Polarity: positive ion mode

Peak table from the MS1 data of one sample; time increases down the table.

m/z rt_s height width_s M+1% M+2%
245.878 835 5.0e1 15 - -
649.412 835 3.4e1 10 65 -
732.559 835 6.5e1 40 - -
223.987 835 4.3e1 27 - -
733.550 835 2.6e1 3 - -
656.290 836 2.3e1 4 - -
599.409 836 7.3e1 9 - -
337.267 836 3.8e1 5 - -
670.281 836 2.7e1 6 - -
670.295 837 2.7e1 11 - -
599.403 838 7.1e1 6 - -
614.481 838 3.3e1 8 - -
671.289 838 3.3e1 4 - -
297.081 839 2.9e1 7 - -
422.378 840 2.7e1 13 - -
600.410 840 5.1e1 18 - -
313.266 840 3.3e1 9 - -
108.907 840 2.8e1 24 - -
381.240 840 2.5e1 4 - -
392.273 841 3.4e1 10 - -
284.907 841 3.4e1 10 - -
614.469 841 3.3e1 4 - -
144.978 841 2.5e1 4 - -
619.421 841 2.3e1 3 - -
281.257 842 4.8e1 5 - -
337.148 842 4.1e1 8 32 -
328.267 842 3.0e1 3 - -
223.985 842 2.9e1 7 - -
657.296 842 2.7e1 6 - -
144.985 842 2.5e1 7 - -
352.318 842 4.3e1 15 - -
570.482 844 3.4e1 4 - -
335.149 844 8.6e1 15 - -
186.981 844 4.1e1 22 - -
284.911 844 3.3e1 3 - -
313.271 844 2.8e1 4 - -
772.474 845 6.7e1 13 48 -
140.994 845 6.6e1 19 - -
243.879 846 9.5e1 6 - -
613.469 846 2.8e1 5 - -
108.903 846 2.4e1 8 - -
145.956 846 4.8e1 5 - -
181.120 846 2.8e1 5 - -
452.384 847 2.4e1 10 - -
613.484 848 3.2e1 6 - -
377.325 848 2.7e1 15 - -
297.079 848 2.9e1 6 - -
575.402 848 2.6e1 4 - -
337.151 849 4.7e1 7 - -
167.104 849 3.2e1 3 - -
778.531 849 6.1e1 5 - -
181.122 849 3.4e1 4 - -
397.230 849 2.6e1 4 - -
649.402 850 8.5e1 6 - -
574.394 850 6.2e1 10 - -
347.236 850 3.3e1 5 - -
639.277 850 3.2e1 8 - -
665.407 850 3.9e1 14 62 -
398.244 850 3.8e1 5 - -
408.260 850 3.3e1 10 - -
443.331 850 3.2e1 7 - -
359.222 850 2.9e1 5 - -
588.418 850 2.3e1 6 - -
263.233 851 1.0e2 14 - -
649.408 851 9.3e1 13 - -
673.416 851 5.3e1 9 - -
395.251 851 4.1e1 7 - -
316.197 851 3.3e1 8 - -
206.100 851 2.4e1 11 - -
573.390 851 1.1e2 11 - -
409.269 851 3.7e1 5 - -
733.564 851 3.4e1 4 - -
651.428 851 2.7e1 4 - -
655.406 851 2.6e1 3 - -
381.236 852 6.2e1 10 - -
583.411 852 4.6e1 5 - -
223.987 852 3.4e1 13 - -
651.415 852 3.1e1 11 - -
598.397 852 8.7e1 11 - -
632.401 852 6.9e1 12 - -
299.197 852 5.2e1 13 - -
315.190 852 5.0e1 12 - -
614.394 852 3.5e1 7 - -
245.222 852 3.0e1 10 - -
614.490 852 2.3e1 4 - -
337.271 853 8.9e1 9 - -
181.119 853 3.6e1 8 - -
579.378 853 2.6e1 6 - -
773.482 853 2.5e1 4 - -
597.392 853 8.7e1 10 - -
650.409 853 5.7e1 9 - -
343.219 853 4.3e1 6 - -
356.287 853 3.6e1 10 - -
167.106 853 3.4e1 5 - -
435.291 853 2.8e1 5 - -
429.253 853 2.3e1 3 - -
631.392 854 8.2e1 11 - -
382.242 854 6.6e1 4 - -
145.954 854 4.2e1 22 - -
409.263 854 3.6e1 4 - -
579.371 854 2.7e1 6 - -
291.192 854 5.1e1 7 - -
245.226 854 3.0e1 8 - -
313.268 854 2.9e1 11 - -
264.242 854 2.6e1 4 - -
397.237 854 2.4e1 9 - -
184.985 855 7.9e1 36 - -
382.246 855 5.8e1 13 - -
650.417 855 5.6e1 10 - -
415.244 855 3.3e1 6 - -
369.238 855 2.8e1 5 - -
401.287 855 2.3e1 11 - -
424.260 855 2.5e1 9 - -
316.202 856 3.5e1 4 - -
613.486 856 2.7e1 8 - -
660.419 857 5.4e1 4 - -
245.880 857 5.0e1 10 - -
780.548 857 3.4e1 10 - -
139.987 857 4.2e1 18 - -
398.243 857 3.3e1 5 - -
142.986 857 2.5e1 5 - -
635.422 858 4.2e1 2 - -
139.985 858 4.3e1 5 - -
631.401 859 5.6e1 11 - -
639.272 859 3.6e1 10 - -
284.908 859 3.0e1 12 - -
108.906 860 3.0e1 18 - -
229.144 860 2.5e1 8 - -
328.264 861 4.6e1 7 - -
102.127 861 4.1e1 50 - -
733.563 861 3.0e1 14 - -
399.308 862 3.6e1 4 - -
106.908 862 2.4e1 15 - -
654.256 863 3.9e1 3 - -
140.995 864 4.1e1 5 - -
144.982 864 2.6e1 5 - -
655.274 864 8.6e1 13 - -
101.967 864 2.8e1 3 - -
297.080 864 2.6e1 8 - -
599.411 865 4.4e1 7 - -
733.550 865 3.3e1 8 - -
313.275 865 2.3e1 3 - -
779.539 865 6.5e1 27 - -
487.223 865 4.7e1 6 - -
508.182 865 2.7e1 5 - -
650.427 866 2.5e1 4 - -
605.104 866 6.4e1 10 - -
897.537 866 3.3e1 6 - -
638.436 867 8.5e1 9 41 -
244.954 867 3.2e1 4 - -
245.880 867 3.9e1 6 - -
229.140 867 3.2e1 8 - -
106.905 867 2.3e1 5 - -
506.185 868 4.1e1 4 - -
186.978 868 3.0e1 3 - -
672.405 868 2.7e1 3 - -
242.954 868 7.2e1 14 - -
656.285 868 3.0e1 4 - -
780.551 868 2.8e1 3 - -
269.171 868 2.4e1 11 - -
101.965 869 3.4e1 10 - -
570.496 869 3.2e1 10 - -
507.178 869 8.1e1 10 - -
633.404 869 4.3e1 4 - -
671.306 870 3.7e1 4 - -
494.318 870 3.1e1 7 - -
752.471 870 2.4e1 10 62 -
391.276 870 4.2e1 14 - -
800.499 870 2.3e1 3 - -
472.251 871 4.2e1 5 - -
758.576 871 2.7e1 10 - -
263.233 872 8.1e1 11 - -
114.073 872 2.3e1 10 - -
605.108 872 6.8e1 15 - -
637.272 872 2.9e1 4 - -
607.108 873 5.0e1 15 - -
383.252 873 3.1e1 11 - -
585.426 873 2.4e1 3 - -
433.259 873 2.3e1 6 - -
243.880 873 7.5e1 6 - -
732.558 873 7.2e1 52 47 -
657.419 873 3.2e1 5 - -
245.879 873 3.1e1 12 - -
102.087 873 2.5e1 6 - -
317.209 873 2.4e1 2 - -
656.427 874 6.4e1 5 - -
736.470 874 3.0e1 6 - -
450.262 874 7.5e1 8 - -
602.426 874 5.1e1 5 - -
639.428 874 4.4e1 8 33 -
656.420 875 7.6e1 6 - -
381.235 875 4.4e1 6 - -
785.476 875 3.1e1 10 - -
145.955 875 2.9e1 12 - -
565.397 875 2.9e1 4 - -
603.404 875 2.6e1 4 - -
584.419 875 6.9e1 6 - -
581.394 875 4.9e1 10 58 -
780.549 875 3.4e1 3 - -
598.399 875 3.3e1 10 - -
317.205 875 2.8e1 3 - -
634.418 876 7.6e1 11 - -
631.406 876 4.3e1 4 - -
367.260 876 4.2e1 8 - -
339.269 876 3.4e1 4 - -
826.513 876 3.3e1 6 - -
139.988 876 3.0e1 3 - -
758.558 876 2.7e1 4 - -
650.411 876 2.3e1 8 - -
472.255 876 5.3e1 5 35 -
632.400 876 2.9e1 3 - -
784.479 877 6.0e1 6 - -
557.395 877 3.1e1 6 - -
582.392 877 3.1e1 4 - -
639.420 877 2.8e1 5 - -
244.953 877 2.7e1 8 - -
113.014 877 2.5e1 26 - -
186.981 877 2.4e1 7 - -
649.403 877 4.4e1 9 - -
365.245 877 3.6e1 8 - -
508.173 877 2.4e1 3 - -
673.421 878 2.4e1 7 - -
177.053 878 7.1e1 57 - -
494.320 878 4.7e1 7 - -
631.394 878 4.7e1 6 - -
733.559 878 4.4e1 6 - -
635.413 878 3.1e1 5 - -
507.179 879 7.2e1 18 - -
953.438 879 3.5e1 11 - -
639.277 879 2.7e1 3 - -
582.404 879 3.4e1 3 - -
432.255 880 8.4e1 37 - -
487.216 880 7.3e1 9 - -
295.249 880 3.1e1 8 - -
450.268 880 7.6e1 30 - -
328.245 881 6.3e1 11 - -
631.384 881 3.8e1 4 - -
736.475 881 2.7e1 6 - -
605.111 881 6.0e1 5 - -
607.105 881 4.2e1 19 - -
339.279 881 3.3e1 5 - -
632.392 881 3.2e1 3 - -
738.499 881 2.6e1 12 - -
261.583 881 2.6e1 3 - -
897.515 882 6.2e1 25 - -
247.223 882 2.8e1 5 - -
260.236 882 4.5e1 9 - -
326.231 883 5.9e1 11 - -
294.247 883 5.3e1 6 - -
631.399 883 4.3e1 15 - -
265.260 883 6.6e1 4 - -
265.192 883 6.3e1 5 - -
506.189 883 4.4e1 7 - -
260.231 883 4.2e1 7 - -
236.164 884 3.9e1 9 - -
238.180 884 5.5e1 7 - -
263.953 885 8.8e1 6 - -
293.229 885 6.4e1 10 - -
265.072 885 6.0e1 4 - -
779.538 885 3.8e1 9 - -
487.222 886 6.9e1 5 - -
311.239 886 4.0e1 3 - -
263.490 886 3.1e1 3 - -
953.436 886 3.0e1 5 - -
626.263 886 2.4e1 5 - -
730.533 886 4.3e1 10 - -
494.319 886 4.3e1 15 - -
480.302 886 2.4e1 9 - -
605.109 887 6.3e1 17 - -
270.282 888 9.5e1 9 - -
736.492 888 2.7e1 6 - -
672.403 888 2.7e1 3 60 -
382.243 888 2.8e1 4 - -
391.278 889 4.4e1 17 - -
480.308 890 2.4e1 7 - -
255.227 890 2.4e1 4 - -
506.182 890 3.8e1 3 - -
953.441 890 2.3e1 9 - -
140.990 891 4.5e1 3 - -
139.989 891 3.3e1 13 - -
112.517 891 2.6e1 4 - -
600.409 891 6.8e1 4 - -
632.398 891 2.5e1 9 - -
244.949 891 2.4e1 4 - -
177.053 892 6.8e1 29 - -
381.232 892 3.5e1 13 - -
606.108 892 3.0e1 14 - -
149.022 892 7.7e1 63 - -
111.521 892 3.7e1 5 - -
581.393 892 2.4e1 10 - -
601.426 893 3.4e1 6 - -
247.236 893 3.0e1 6 - -
600.415 893 5.2e1 5 - -
229.140 893 4.2e1 12 - -
317.208 893 2.9e1 4 - -
266.250 893 2.8e1 6 - -
733.567 893 2.6e1 8 - -
284.909 894 3.6e1 8 - -
607.280 894 2.8e1 7 - -
736.476 894 2.5e1 8 - -
186.980 894 2.5e1 18 - -
223.986 895 2.5e1 10 - -
182.963 895 6.8e1 7 - -
450.269 895 6.3e1 13 - -
578.263 895 2.8e1 7 - -
919.496 895 2.6e1 8 - -
608.262 896 7.3e1 4 - -
488.220 896 3.0e1 9 - -
472.246 896 9.5e1 20 - -
337.163 896 7.8e1 9 - -
749.479 896 7.4e1 8 46 -
715.196 896 3.5e1 7 - -
570.500 896 3.2e1 7 - -
223.983 896 2.9e1 6 - -
756.539 896 2.5e1 4 - -
214.177 896 2.3e1 6 - -
245.879 897 4.5e1 21 - -
898.537 897 2.7e1 7 - -
281.247 897 6.6e1 6 - -
269.173 897 2.5e1 7 - -
790.505 897 2.5e1 4 - -
354.329 898 7.2e1 11 - -
601.415 898 2.4e1 3 - -
184.985 898 5.9e1 36 - -
758.564 898 4.7e1 13 - -
284.283 899 8.3e1 8 - -
640.260 899 3.6e1 3 - -
694.287 899 9.8e1 4 - -
680.191 900 6.5e1 8 - -
611.460 900 5.1e1 10 - -
1069.524 900 3.9e1 5 - -
1092.514 900 3.6e1 9 - -
247.241 900 2.4e1 7 - -
619.250 900 9.5e1 8 - -
1245.534 900 8.1e1 3 - -
737.260 900 4.0e1 8 - -
975.553 900 3.4e1 6 - -
266.254 900 2.7e1 9 - -
753.262 900 2.4e1 4 - -
1279.496 901 7.9e1 8 72 -
699.259 901 7.6e1 5 - -
721.265 901 7.3e1 4 - -
715.240 901 6.5e1 3 - -
667.245 901 4.7e1 8 - -
339.278 901 3.2e1 21 - -
622.534 901 1.0e2 6 - -
708.261 901 8.1e1 9 - -
101.008 901 6.2e1 35 - -
705.278 901 6.1e1 5 - -
675.222 901 5.0e1 8 - -
229.139 901 3.6e1 3 - -
1070.520 901 2.4e1 4 - -
694.279 902 9.1e1 6 65 -
657.267 902 6.6e1 10 - -
691.237 902 6.5e1 8 - -
726.274 902 5.7e1 5 - -
1259.552 902 4.5e1 5 - -
707.240 902 4.3e1 5 - -
1069.535 902 4.3e1 6 - -
735.244 902 3.6e1 3 - -
1256.514 902 3.3e1 7 - -
738.281 902 3.3e1 4 - -
763.206 902 3.1e1 6 - -
146.982 902 2.9e1 13 - -
133.974 902 2.3e1 10 - -
719.258 902 1.0e2 4 - -
626.271 902 9.7e1 5 - -
625.579 902 9.6e1 9 - -
684.230 902 5.1e1 5 - -
117.960 902 4.9e1 34 - -
801.476 902 4.3e1 5 - -
336.328 902 3.5e1 4 - -
628.277 902 3.4e1 4 - -
733.260 902 2.8e1 6 - -
991.551 902 2.6e1 9 - -
1273.527 902 2.6e1 7 - -
1258.527 903 8.5e1 5 - -
627.281 903 6.7e1 6 - -
705.266 903 5.4e1 10 - -
661.227 903 5.2e1 7 - -
111.518 903 4.9e1 16 - -
506.187 903 3.9e1 6 - -
796.511 903 3.7e1 3 - -
504.226 903 3.1e1 6 - -
308.289 903 2.6e1 6 - -
717.257 903 5.8e1 4 - -
1091.505 903 5.2e1 8 - -
139.987 903 4.2e1 38 - -
711.270 903 3.1e1 4 - -
749.255 903 3.0e1 5 - -
613.461 903 2.6e1 4 - -
308.294 903 2.5e1 5 - -
976.566 903 2.5e1 11 - -
1281.507 903 2.4e1 5 - -
622.540 904 1.1e2 4 - -
686.252 904 1.0e2 9 - -
331.281 904 7.7e1 4 - -
692.248 904 5.2e1 6 - -
668.242 904 4.4e1 6 - -
1070.540 904 3.0e1 3 - -
